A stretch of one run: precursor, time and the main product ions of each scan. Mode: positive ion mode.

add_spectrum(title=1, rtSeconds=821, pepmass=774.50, ms2={112.896: 237, 338.690: 319, 503.117: 465, 634.418: 365, 638.438: 364, 751.472: 245, 752.468: 243, 753.347: 244, 757.355: 366, 758.218: 908, 759.226: 1000, 760.233: 646, 761.219: 353, 761.285: 245, 762.239: 521, 765.263: 245, 765.383: 788, 766.399: 589})

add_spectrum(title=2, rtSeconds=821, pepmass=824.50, ms2={336.692: 419, 657.212: 422, 710.348: 747, 801.872: 441, 803.282: 1000, 804.484: 644, 805.352: 619, 806.478: 468, 808.308: 855, 809.404: 797, 811.355: 648, 817.324: 471, 818.256: 530, 819.359: 471, 820.432: 625, 821.191: 531, 821.385: 893, 822.494: 858})

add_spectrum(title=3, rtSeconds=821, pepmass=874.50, ms2={484.567: 764, 560.484: 740, 562.474: 692, 604.479: 814, 620.463: 688, 634.437: 928, 658.467: 843, 664.527: 847, 676.396: 1000, 786.331: 819, 853.351: 806, 859.484: 749, 860.532: 647, 861.522: 964, 864.522: 751, 869.453: 649, 871.341: 814, 872.455: 655})

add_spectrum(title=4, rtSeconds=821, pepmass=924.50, ms2={634.420: 326, 657.229: 441, 690.384: 313, 694.384: 311, 706.361: 315, 712.338: 518, 784.278: 528, 840.240: 437, 906.289: 420, 908.264: 517, 911.284: 323, 913.503: 407, 914.142: 309, 914.367: 358, 916.100: 486, 917.280: 324, 921.356: 487, 922.007: 1000})

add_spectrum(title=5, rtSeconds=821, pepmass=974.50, ms2={204.089: 448, 366.136: 746, 560.499: 539, 620.456: 632, 657.244: 694, 692.382: 421, 710.356: 630, 712.342: 837, 912.291: 507, 916.186: 815, 918.232: 462, 920.167: 1000, 932.118: 410, 934.156: 518, 964.170: 521, 967.585: 470, 969.308: 470, 972.446: 419})

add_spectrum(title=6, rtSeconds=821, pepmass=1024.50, ms2={204.087: 546, 366.140: 777, 634.431: 368, 657.232: 1000, 710.363: 431, 964.188: 378, 996.622: 407, 1002.571: 460, 1004.079: 666, 1006.083: 642, 1007.587: 595, 1008.102: 620, 1012.706: 513, 1013.544: 564, 1020.344: 413, 1020.537: 493, 1021.035: 492, 1022.383: 389})

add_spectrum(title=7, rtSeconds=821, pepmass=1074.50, ms2={366.141: 955, 657.245: 1000, 706.352: 514, 996.124: 789, 1004.087: 954, 1051.095: 734, 1051.503: 910, 1053.555: 768, 1054.088: 628, 1054.318: 630, 1056.761: 629, 1063.106: 812, 1064.179: 912, 1064.640: 561, 1069.623: 602, 1070.373: 562, 1070.595: 671, 1071.967: 563})

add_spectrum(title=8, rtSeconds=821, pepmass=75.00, ms2={50.015: 56, 51.023: 44, 53.001: 83, 53.039: 116, 55.055: 42, 56.048: 38, 58.999: 54, 59.050: 1000, 60.046: 67, 60.080: 88, 61.031: 93, 67.055: 37, 68.047: 46, 69.046: 309, 70.065: 133, 72.044: 38, 72.083: 48})

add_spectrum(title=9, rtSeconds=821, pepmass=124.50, ms2={55.054: 92, 58.065: 570, 59.049: 335, 59.072: 196, 65.038: 214, 67.055: 83, 72.081: 133, 73.063: 290, 77.037: 173, 91.055: 126, 93.053: 89, 106.064: 140, 108.083: 123, 109.011: 94, 109.070: 96, 118.085: 1000, 121.028: 105, 122.093: 118})

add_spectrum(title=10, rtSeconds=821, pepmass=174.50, ms2={55.053: 284, 59.049: 341, 73.064: 512, 84.958: 298, 91.056: 255, 95.084: 353, 105.069: 332, 117.062: 284, 119.085: 301, 133.067: 261, 135.044: 427, 135.103: 548, 141.956: 423, 149.023: 1000, 149.119: 306, 163.036: 376, 163.116: 320, 170.095: 303})

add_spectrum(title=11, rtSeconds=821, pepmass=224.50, ms2={55.055: 436, 67.055: 496, 69.070: 254, 81.071: 504, 83.086: 254, 93.071: 214, 95.086: 904, 97.102: 176, 109.102: 463, 119.085: 203, 133.102: 397, 149.025: 557, 151.149: 223, 175.150: 1000, 176.151: 189, 193.160: 729, 205.160: 448, 211.171: 531})

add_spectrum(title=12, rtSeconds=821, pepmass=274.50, ms2={57.070: 33, 59.061: 35, 77.040: 24, 121.030: 44, 149.024: 1000, 150.027: 109, 171.038: 40, 173.053: 96, 183.036: 22, 201.048: 654, 202.052: 156, 205.086: 66, 250.179: 26, 256.298: 38, 266.153: 171, 267.158: 35, 270.280: 27})

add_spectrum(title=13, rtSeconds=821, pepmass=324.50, ms2={111.121: 76, 112.895: 161, 114.891: 71, 199.172: 90, 201.046: 80, 240.233: 1000, 241.238: 120, 243.104: 102, 279.095: 300, 295.235: 72, 303.217: 89, 307.244: 87, 317.050: 100, 317.119: 196, 318.281: 365, 319.285: 96, 320.295: 509, 321.299: 144})

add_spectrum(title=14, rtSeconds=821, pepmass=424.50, ms2={112.895: 543, 114.893: 312, 127.072: 305, 133.086: 312, 135.079: 324, 149.022: 536, 171.138: 456, 179.106: 749, 207.033: 428, 223.132: 1000, 295.098: 476, 406.208: 363, 407.169: 336, 411.194: 459, 413.174: 380, 416.274: 314, 419.211: 290, 422.255: 571})

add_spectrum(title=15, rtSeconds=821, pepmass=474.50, ms2={147.065: 229, 221.084: 197, 223.133: 658, 228.197: 404, 250.179: 336, 266.154: 254, 267.158: 223, 341.018: 1000, 342.020: 236, 369.116: 396, 429.087: 641, 430.098: 287, 431.082: 215, 445.120: 953, 446.120: 422, 447.123: 264, 453.218: 183, 462.152: 223})

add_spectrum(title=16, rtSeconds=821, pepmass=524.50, ms2={147.066: 282, 223.137: 298, 250.180: 216, 266.153: 359, 267.162: 440, 279.096: 292, 281.053: 1000, 282.054: 229, 283.051: 224, 317.049: 380, 415.040: 338, 493.285: 269, 503.106: 508, 510.306: 234, 515.263: 230, 519.141: 412, 521.130: 209, 521.310: 353})

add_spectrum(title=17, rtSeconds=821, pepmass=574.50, ms2={133.087: 316, 221.085: 301, 223.079: 292, 279.091: 1000, 280.095: 372, 317.049: 873, 355.072: 308, 551.318: 307, 552.228: 276, 553.313: 507, 554.325: 445, 557.195: 447, 559.278: 735, 561.297: 278, 562.354: 339, 565.336: 326, 568.319: 435, 569.292: 450})

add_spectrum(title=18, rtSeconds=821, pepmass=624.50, ms2={221.085: 182, 267.002: 68, 281.054: 194, 338.690: 79, 355.070: 694, 356.067: 240, 357.068: 182, 400.985: 72, 415.038: 82, 585.331: 86, 602.400: 69, 610.184: 1000, 611.177: 682, 612.184: 435, 613.185: 171, 613.328: 71, 614.189: 70, 621.367: 71})

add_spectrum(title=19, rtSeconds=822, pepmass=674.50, ms2={341.014: 642, 342.016: 321, 355.070: 594, 429.091: 1000, 430.083: 466, 640.339: 324, 655.322: 361, 656.386: 855, 657.240: 889, 659.343: 295, 661.326: 328, 661.465: 330, 662.384: 328, 663.450: 313, 664.344: 315, 665.297: 346, 668.440: 330, 672.358: 498})

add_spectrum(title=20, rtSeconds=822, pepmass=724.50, ms2={112.895: 292, 262.762: 324, 443.189: 281, 566.482: 276, 675.313: 691, 701.381: 440, 702.388: 331, 705.390: 396, 706.414: 689, 708.424: 531, 710.333: 1000, 712.321: 424, 713.315: 398, 715.307: 626, 717.391: 311, 718.382: 799, 719.322: 336, 721.342: 493})

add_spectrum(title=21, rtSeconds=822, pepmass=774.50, ms2={751.360: 432, 753.400: 323, 755.412: 215, 756.367: 216, 757.351: 205, 758.234: 965, 759.224: 1000, 760.206: 337, 760.245: 207, 761.215: 369, 761.419: 216, 762.506: 281, 763.235: 216, 763.339: 227, 764.408: 207, 765.351: 425, 768.386: 347, 770.463: 304})

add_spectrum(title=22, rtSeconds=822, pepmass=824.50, ms2={112.895: 376, 355.069: 600, 629.596: 469, 801.414: 397, 803.302: 900, 804.481: 597, 805.372: 1000, 806.463: 598, 808.422: 402, 809.403: 940, 811.446: 466, 814.260: 601, 814.425: 867, 816.408: 639, 817.433: 940, 818.398: 737, 821.421: 402, 822.361: 406})

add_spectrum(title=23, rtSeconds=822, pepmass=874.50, ms2={544.504: 498, 657.236: 651, 664.500: 450, 853.337: 453, 853.424: 742, 855.438: 567, 858.253: 455, 858.455: 484, 859.429: 1000, 860.486: 569, 861.575: 458, 862.470: 626, 863.447: 799, 865.505: 514, 868.455: 515, 869.426: 547, 870.334: 519, 871.548: 778})

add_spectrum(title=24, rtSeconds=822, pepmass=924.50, ms2={204.086: 359, 366.140: 375, 634.420: 369, 636.410: 705, 657.247: 534, 692.376: 442, 694.368: 332, 706.353: 557, 708.366: 333, 712.353: 355, 784.265: 371, 842.249: 365, 906.251: 525, 906.357: 334, 908.122: 376, 910.274: 484, 922.002: 1000, 922.998: 488})

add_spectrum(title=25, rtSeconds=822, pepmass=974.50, ms2={204.089: 598, 366.136: 857, 657.233: 798, 658.241: 745, 692.388: 537, 694.373: 564, 698.386: 510, 844.230: 647, 856.215: 903, 858.195: 540, 916.162: 1000, 936.121: 649, 953.586: 655, 961.523: 780, 965.506: 539, 966.521: 724, 966.642: 635, 968.179: 514})

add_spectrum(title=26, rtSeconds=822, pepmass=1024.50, ms2={204.086: 390, 366.141: 1000, 657.244: 958, 926.300: 450, 938.175: 503, 940.443: 609, 1006.057: 735, 1006.109: 419, 1006.217: 446, 1006.453: 730, 1006.763: 394, 1008.082: 631, 1010.048: 392, 1010.912: 418, 1011.123: 470, 1011.512: 552, 1012.110: 499, 1013.424: 523})

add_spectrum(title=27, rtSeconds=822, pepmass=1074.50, ms2={366.145: 706, 657.239: 1000, 902.200: 586, 992.106: 648, 994.118: 610, 1012.525: 547, 1051.560: 558, 1056.552: 560, 1060.719: 561, 1062.480: 701, 1065.307: 562, 1068.533: 562, 1069.579: 817, 1070.549: 633, 1071.501: 704, 1072.297: 493, 1072.792: 563, 1074.508: 705})

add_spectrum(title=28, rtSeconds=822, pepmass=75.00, ms2={51.022: 46, 53.002: 126, 53.037: 93, 55.055: 57, 56.049: 63, 58.030: 78, 58.067: 35, 59.049: 1000, 60.045: 107, 60.079: 80, 61.027: 100, 63.998: 20, 65.039: 47, 69.044: 459, 70.064: 86, 72.080: 174})

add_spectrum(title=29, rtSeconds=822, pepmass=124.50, ms2={55.056: 122, 58.064: 779, 59.050: 201, 59.072: 276, 65.038: 169, 66.044: 93, 72.079: 128, 73.065: 228, 77.037: 106, 79.053: 152, 81.068: 97, 93.057: 104, 106.066: 90, 107.072: 118, 114.092: 97, 118.085: 1000, 121.030: 144, 121.091: 103})

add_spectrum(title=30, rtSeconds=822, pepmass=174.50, ms2={59.048: 322, 73.064: 340, 79.053: 270, 81.069: 235, 84.959: 251, 91.053: 248, 105.068: 296, 115.055: 244, 133.099: 256, 135.043: 380, 135.104: 388, 149.023: 1000, 149.119: 297, 158.152: 369, 159.083: 337, 161.097: 256, 163.121: 438, 170.094: 316})

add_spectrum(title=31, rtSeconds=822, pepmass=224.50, ms2={55.055: 456, 67.056: 543, 69.071: 225, 81.071: 563, 83.087: 287, 93.071: 217, 95.087: 899, 109.103: 420, 119.087: 269, 133.103: 301, 149.026: 476, 151.149: 182, 165.059: 194, 175.149: 1000, 193.160: 809, 205.161: 398, 211.171: 605, 220.185: 174})

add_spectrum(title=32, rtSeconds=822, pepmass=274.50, ms2={57.070: 28, 59.060: 29, 121.026: 36, 149.023: 1000, 150.028: 147, 171.036: 24, 173.052: 58, 201.046: 637, 202.049: 124, 205.085: 69, 228.200: 23, 250.179: 21, 256.301: 39, 266.154: 188, 267.156: 38, 268.152: 26, 270.278: 21})

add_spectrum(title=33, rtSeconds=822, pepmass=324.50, ms2={59.054: 95, 98.985: 85, 111.116: 73, 112.895: 169, 114.894: 101, 183.101: 84, 199.165: 73, 240.232: 1000, 241.234: 181, 279.091: 454, 280.099: 140, 287.212: 75, 304.251: 79, 317.047: 146, 318.274: 266, 319.283: 82, 320.293: 465, 321.304: 137})

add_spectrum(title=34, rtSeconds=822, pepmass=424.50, ms2={112.896: 450, 114.893: 347, 135.081: 200, 139.119: 197, 149.025: 439, 179.107: 1000, 180.111: 217, 185.118: 228, 223.134: 390, 224.136: 195, 341.019: 260, 383.245: 324, 399.191: 312, 407.262: 251, 409.181: 443, 419.244: 372, 421.224: 266, 422.247: 320})

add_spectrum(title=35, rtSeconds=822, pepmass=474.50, ms2={112.897: 173, 147.068: 232, 179.107: 182, 221.085: 299, 223.135: 547, 228.199: 367, 250.181: 264, 266.157: 369, 341.022: 935, 342.023: 388, 369.123: 213, 429.095: 544, 430.092: 189, 431.089: 221, 445.125: 1000, 446.121: 386, 447.126: 192, 459.179: 177})

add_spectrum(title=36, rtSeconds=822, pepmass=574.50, ms2={112.896: 247, 279.092: 713, 317.048: 621, 338.694: 296, 355.066: 450, 537.316: 268, 551.323: 256, 552.212: 257, 552.312: 271, 554.324: 1000, 556.349: 562, 563.259: 304, 564.326: 336, 566.338: 291, 568.326: 524, 569.282: 802, 570.252: 292, 571.349: 245})

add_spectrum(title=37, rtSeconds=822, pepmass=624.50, ms2={221.084: 211, 266.997: 130, 281.054: 179, 336.691: 78, 338.688: 78, 355.069: 783, 356.066: 371, 357.070: 218, 400.979: 85, 401.993: 99, 415.036: 100, 610.182: 1000, 611.179: 731, 612.176: 579, 612.357: 163, 612.399: 74, 613.177: 220, 614.179: 115})

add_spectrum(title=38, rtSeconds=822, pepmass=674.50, ms2={207.029: 449, 221.085: 336, 295.106: 347, 341.023: 518, 355.083: 322, 429.088: 1000, 430.088: 613, 651.330: 335, 652.450: 616, 656.380: 458, 658.249: 419, 660.281: 379, 660.394: 555, 661.290: 560, 663.394: 401, 663.451: 379, 665.369: 521, 666.366: 319})

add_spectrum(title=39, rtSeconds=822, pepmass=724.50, ms2={262.770: 278, 520.523: 319, 675.313: 512, 676.315: 461, 700.414: 234, 701.269: 234, 701.407: 941, 702.394: 368, 705.403: 234, 708.349: 254, 710.347: 1000, 712.346: 373, 715.300: 440, 716.327: 236, 718.532: 374, 720.426: 323, 721.362: 477, 722.331: 239})

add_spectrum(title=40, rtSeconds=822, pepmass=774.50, ms2={262.757: 224, 429.101: 219, 484.570: 222, 486.538: 194, 634.407: 207, 751.317: 265, 751.385: 227, 752.376: 241, 756.382: 276, 758.223: 1000, 758.320: 203, 759.230: 851, 760.214: 687, 761.212: 266, 765.372: 625, 766.368: 305, 770.428: 228, 771.404: 192})

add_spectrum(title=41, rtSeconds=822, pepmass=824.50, ms2={442.682: 445, 486.548: 392, 608.664: 406, 620.434: 410, 638.440: 481, 692.379: 433, 803.308: 533, 804.321: 1000, 804.474: 600, 807.094: 468, 807.335: 404, 809.402: 812, 810.466: 672, 812.394: 536, 812.971: 670, 815.410: 881, 819.417: 708, 820.943: 539})

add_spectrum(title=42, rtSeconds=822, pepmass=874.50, ms2={366.138: 358, 560.487: 341, 632.422: 491, 647.549: 368, 650.541: 329, 668.481: 335, 678.401: 336, 850.497: 738, 854.458: 545, 857.327: 462, 857.732: 336, 858.378: 336, 858.680: 381, 859.481: 422, 860.290: 337, 864.495: 1000, 868.243: 338, 872.391: 320})

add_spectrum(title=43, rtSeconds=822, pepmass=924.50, ms2={688.380: 533, 690.391: 376, 692.389: 521, 694.386: 709, 696.366: 394, 706.386: 427, 708.349: 748, 710.340: 526, 766.283: 395, 768.332: 347, 794.314: 335, 816.365: 426, 905.500: 451, 906.256: 393, 906.363: 429, 908.241: 395, 912.028: 434, 922.019: 1000})

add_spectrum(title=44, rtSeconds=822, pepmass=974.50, ms2={204.089: 535, 366.140: 604, 657.234: 1000, 710.340: 530, 712.347: 420, 858.217: 658, 906.176: 447, 912.170: 549, 914.177: 627, 916.209: 502, 918.167: 604, 920.184: 528, 932.138: 607, 951.459: 509, 962.522: 542, 967.463: 722, 970.112: 877, 972.106: 622})

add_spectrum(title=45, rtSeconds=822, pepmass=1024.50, ms2={204.088: 790, 366.139: 683, 657.239: 1000, 966.825: 534, 1001.133: 678, 1004.064: 956, 1004.669: 612, 1005.311: 952, 1006.018: 544, 1006.508: 884, 1008.542: 927, 1009.206: 545, 1012.397: 516, 1012.475: 751, 1013.561: 614, 1015.110: 547, 1018.393: 548, 1021.273: 862})

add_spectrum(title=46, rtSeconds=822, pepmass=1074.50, ms2={204.086: 612, 274.100: 524, 366.141: 704, 657.238: 550, 990.047: 447, 992.105: 639, 1020.007: 583, 1051.573: 398, 1055.290: 659, 1058.293: 664, 1059.230: 462, 1060.771: 528, 1062.524: 529, 1063.270: 1000, 1064.822: 596, 1066.295: 701, 1071.603: 598, 1072.532: 402})

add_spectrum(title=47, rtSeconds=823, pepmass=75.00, ms2={51.021: 51, 53.002: 165, 53.039: 34, 55.053: 80, 56.048: 85, 57.032: 35, 58.065: 75, 59.049: 1000, 60.051: 84, 60.079: 96, 61.029: 161, 67.042: 25, 69.043: 317, 70.065: 164, 71.052: 77, 72.044: 22, 72.080: 48, 73.064: 53})

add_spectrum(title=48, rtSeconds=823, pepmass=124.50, ms2={55.055: 82, 58.066: 577, 59.049: 278, 59.072: 215, 65.039: 262, 67.050: 110, 73.064: 244, 77.039: 134, 91.053: 111, 93.061: 148, 108.080: 120, 109.074: 96, 114.092: 95, 115.054: 99, 118.086: 1000, 119.090: 196, 121.029: 188, 122.096: 186})

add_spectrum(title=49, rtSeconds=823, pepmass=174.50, ms2={59.050: 198, 73.065: 279, 79.055: 196, 91.054: 221, 93.067: 223, 105.072: 222, 107.085: 201, 130.068: 230, 132.082: 190, 135.045: 577, 135.100: 251, 149.024: 1000, 151.107: 198, 158.098: 221, 158.152: 198, 159.078: 185, 163.038: 234, 163.125: 201})

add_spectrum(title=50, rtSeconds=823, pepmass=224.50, ms2={55.055: 349, 67.055: 524, 69.071: 180, 81.070: 479, 83.086: 250, 91.055: 188, 93.070: 244, 95.087: 823, 109.102: 415, 119.087: 253, 133.101: 297, 147.116: 179, 149.024: 426, 165.055: 176, 175.149: 1000, 193.160: 688, 205.160: 294, 211.169: 513})

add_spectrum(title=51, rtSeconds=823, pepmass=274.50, ms2={57.069: 20, 59.060: 23, 121.028: 44, 149.023: 1000, 150.026: 107, 171.037: 25, 173.052: 55, 201.046: 650, 202.049: 127, 205.085: 68, 250.181: 26, 256.300: 45, 265.186: 30, 266.151: 192, 267.155: 40, 268.156: 24, 270.280: 31})

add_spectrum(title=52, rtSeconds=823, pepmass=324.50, ms2={59.058: 129, 91.052: 94, 98.983: 88, 112.893: 122, 174.990: 87, 199.168: 108, 201.046: 93, 240.232: 1000, 241.237: 228, 264.754: 71, 279.091: 334, 302.227: 70, 317.045: 84, 317.117: 89, 318.278: 240, 320.294: 463, 321.128: 132, 321.291: 112})

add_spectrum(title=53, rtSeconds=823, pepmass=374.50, ms2={129.055: 162, 147.075: 168, 149.025: 1000, 179.110: 170, 199.923: 139, 266.999: 355, 268.001: 135, 269.001: 191, 355.070: 769, 356.071: 243, 361.280: 143, 362.302: 138, 364.327: 192, 365.159: 138, 365.292: 163, 369.221: 138, 371.100: 467, 372.099: 299})

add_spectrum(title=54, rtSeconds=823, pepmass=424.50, ms2={112.896: 986, 114.894: 603, 135.079: 369, 149.024: 556, 179.107: 1000, 185.120: 419, 221.082: 699, 223.133: 918, 281.047: 516, 341.021: 419, 385.158: 511, 395.420: 385, 407.280: 833, 408.225: 460, 409.176: 524, 410.188: 359, 411.173: 361, 419.240: 547})

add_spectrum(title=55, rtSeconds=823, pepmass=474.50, ms2={147.064: 293, 179.107: 245, 221.085: 299, 223.134: 625, 228.200: 315, 250.177: 209, 266.157: 209, 341.018: 754, 342.017: 230, 369.128: 254, 429.091: 558, 430.095: 216, 445.123: 1000, 446.120: 293, 447.121: 327, 451.215: 234, 466.285: 285, 471.231: 221})

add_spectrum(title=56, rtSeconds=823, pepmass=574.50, ms2={112.895: 251, 221.083: 317, 223.134: 260, 267.160: 303, 279.098: 1000, 280.102: 321, 297.088: 270, 311.186: 297, 317.049: 420, 336.697: 268, 372.092: 293, 539.312: 325, 551.216: 422, 554.340: 553, 555.330: 383, 567.288: 308, 568.311: 451, 569.307: 349})

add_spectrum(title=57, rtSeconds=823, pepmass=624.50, ms2={221.083: 184, 267.002: 90, 281.052: 131, 336.696: 67, 355.070: 653, 356.072: 247, 357.067: 157, 381.145: 71, 415.037: 82, 605.242: 75, 609.242: 72, 609.374: 94, 610.181: 1000, 611.182: 666, 612.174: 359, 612.371: 69, 613.184: 143, 613.379: 88})

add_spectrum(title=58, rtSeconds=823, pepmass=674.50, ms2={221.085: 454, 341.017: 630, 342.022: 445, 355.076: 601, 429.090: 1000, 430.095: 617, 653.327: 683, 654.327: 432, 656.385: 835, 657.237: 872, 657.351: 400, 658.243: 581, 658.356: 651, 659.327: 382, 660.387: 436, 663.306: 362, 663.392: 363, 668.303: 364})

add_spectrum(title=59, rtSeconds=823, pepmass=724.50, ms2={638.489: 355, 671.398: 364, 675.298: 877, 676.311: 387, 701.266: 348, 701.370: 446, 702.424: 443, 707.349: 346, 708.303: 374, 710.353: 995, 711.382: 297, 713.367: 795, 715.287: 1000, 716.385: 450, 718.383: 449, 719.381: 377, 720.515: 549, 721.348: 954})

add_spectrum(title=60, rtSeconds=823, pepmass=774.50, ms2={112.897: 213, 281.052: 240, 751.623: 208, 752.383: 419, 752.462: 260, 758.221: 1000, 759.210: 765, 760.221: 723, 760.389: 235, 761.230: 395, 763.439: 237, 764.453: 236, 765.364: 476, 766.311: 421, 766.372: 185, 767.337: 210, 770.409: 210, 771.996: 210})

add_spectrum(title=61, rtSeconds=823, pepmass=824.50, ms2={112.894: 542, 802.126: 715, 802.484: 959, 803.287: 842, 804.287: 681, 804.468: 918, 805.257: 1000, 806.512: 637, 807.579: 478, 809.372: 685, 809.479: 880, 812.543: 560, 815.476: 483, 816.848: 722, 818.418: 967, 819.264: 562, 819.411: 482, 821.439: 563})

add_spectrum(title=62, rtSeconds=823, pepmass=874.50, ms2={486.548: 650, 488.548: 619, 558.483: 959, 634.428: 779, 647.557: 833, 668.492: 640, 669.449: 640, 840.522: 717, 846.442: 810, 852.391: 632, 853.356: 637, 854.440: 591, 856.417: 684, 856.536: 1000, 859.482: 907, 861.429: 910, 862.225: 999, 868.240: 820})

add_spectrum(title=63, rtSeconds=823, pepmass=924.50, ms2={636.406: 626, 689.414: 653, 690.386: 955, 692.389: 710, 706.373: 828, 708.367: 661, 712.365: 581, 782.287: 869, 786.285: 611, 799.406: 815, 838.246: 780, 840.296: 601, 856.313: 603, 903.453: 745, 906.249: 938, 919.336: 687, 920.319: 1000, 922.045: 821})

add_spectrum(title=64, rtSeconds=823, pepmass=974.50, ms2={204.088: 381, 366.138: 927, 636.421: 372, 657.221: 539, 692.363: 389, 694.380: 481, 708.332: 374, 840.233: 386, 858.225: 553, 918.176: 1000, 936.193: 387, 955.596: 431, 959.477: 479, 964.555: 392, 969.305: 390, 970.650: 524, 971.468: 478, 972.147: 435})

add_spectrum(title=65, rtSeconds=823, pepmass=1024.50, ms2={204.087: 528, 366.141: 504, 657.236: 1000, 1002.330: 357, 1004.122: 357, 1006.068: 743, 1007.449: 403, 1008.060: 403, 1008.654: 448, 1009.223: 358, 1010.081: 472, 1010.570: 403, 1010.684: 358, 1012.097: 678, 1013.197: 359, 1013.593: 763, 1014.477: 360, 1021.161: 405})

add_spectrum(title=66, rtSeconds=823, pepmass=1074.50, ms2={366.140: 1000, 657.230: 556, 1048.067: 506, 1051.428: 507, 1052.464: 760, 1052.928: 479, 1052.997: 507, 1053.519: 479, 1057.557: 572, 1062.098: 578, 1063.748: 892, 1064.535: 510, 1064.985: 574, 1068.076: 511, 1068.547: 676, 1070.645: 575, 1072.350: 451, 1072.425: 484})

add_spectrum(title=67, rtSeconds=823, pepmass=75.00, ms2={51.021: 47, 53.003: 149, 53.039: 53, 56.050: 49, 58.028: 30, 58.065: 57, 58.867: 31, 59.049: 1000, 60.050: 124, 60.079: 107, 61.029: 144, 65.037: 80, 67.050: 60, 69.044: 256, 70.063: 139, 72.043: 89, 72.083: 50, 73.064: 101})

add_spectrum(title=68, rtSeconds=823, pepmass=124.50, ms2={58.066: 679, 59.050: 248, 59.074: 147, 65.040: 212, 70.065: 101, 72.082: 175, 73.066: 185, 77.039: 114, 81.070: 84, 93.063: 105, 107.074: 159, 108.080: 131, 114.093: 116, 118.089: 1000, 119.089: 144, 120.083: 79, 121.031: 176, 122.099: 150})

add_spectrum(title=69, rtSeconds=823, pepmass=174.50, ms2={55.054: 157, 73.066: 230, 77.038: 166, 91.054: 198, 93.064: 268, 107.088: 148, 121.100: 229, 133.064: 209, 135.042: 201, 135.101: 314, 149.023: 1000, 149.121: 199, 150.026: 156, 158.153: 300, 163.041: 300, 163.125: 148, 167.105: 171, 171.145: 187})

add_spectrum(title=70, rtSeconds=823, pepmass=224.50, ms2={55.055: 391, 67.055: 419, 69.069: 273, 81.070: 406, 83.086: 263, 93.070: 177, 95.085: 866, 109.101: 432, 119.086: 212, 133.102: 248, 149.023: 529, 151.148: 153, 159.067: 164, 175.149: 1000, 176.151: 169, 193.160: 634, 205.158: 366, 211.170: 555})

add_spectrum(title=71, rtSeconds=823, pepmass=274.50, ms2={57.069: 30, 59.058: 23, 121.027: 36, 149.022: 1000, 150.025: 191, 171.036: 23, 173.050: 51, 201.045: 501, 202.049: 99, 205.084: 72, 250.177: 36, 251.202: 23, 256.301: 33, 260.219: 23, 265.178: 29, 266.151: 140, 267.156: 36, 270.281: 43})

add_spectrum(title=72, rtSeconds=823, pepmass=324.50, ms2={91.057: 86, 112.896: 92, 183.178: 85, 199.171: 83, 201.046: 84, 211.199: 79, 240.235: 1000, 241.239: 179, 279.094: 387, 280.094: 102, 297.212: 81, 317.049: 84, 317.119: 101, 318.282: 304, 319.114: 105, 319.282: 148, 320.294: 562, 321.301: 137})

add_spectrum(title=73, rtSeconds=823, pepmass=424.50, ms2={112.898: 554, 149.024: 657, 179.107: 671, 185.117: 458, 207.034: 333, 223.132: 611, 341.015: 317, 399.255: 419, 400.133: 288, 401.153: 289, 407.164: 319, 409.191: 1000, 411.176: 359, 413.158: 320, 413.362: 307, 419.318: 432, 421.235: 295, 422.251: 366})

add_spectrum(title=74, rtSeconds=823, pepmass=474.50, ms2={207.031: 283, 221.082: 327, 223.132: 584, 228.193: 385, 250.175: 295, 266.152: 358, 341.017: 917, 342.018: 248, 343.012: 252, 369.126: 314, 429.088: 669, 430.087: 365, 445.118: 1000, 446.120: 453, 447.114: 310, 463.164: 220, 467.188: 244, 471.242: 281})

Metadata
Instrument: TripleTOF 5600+
Method: SWATH positive mode
Run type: blank
Dataset: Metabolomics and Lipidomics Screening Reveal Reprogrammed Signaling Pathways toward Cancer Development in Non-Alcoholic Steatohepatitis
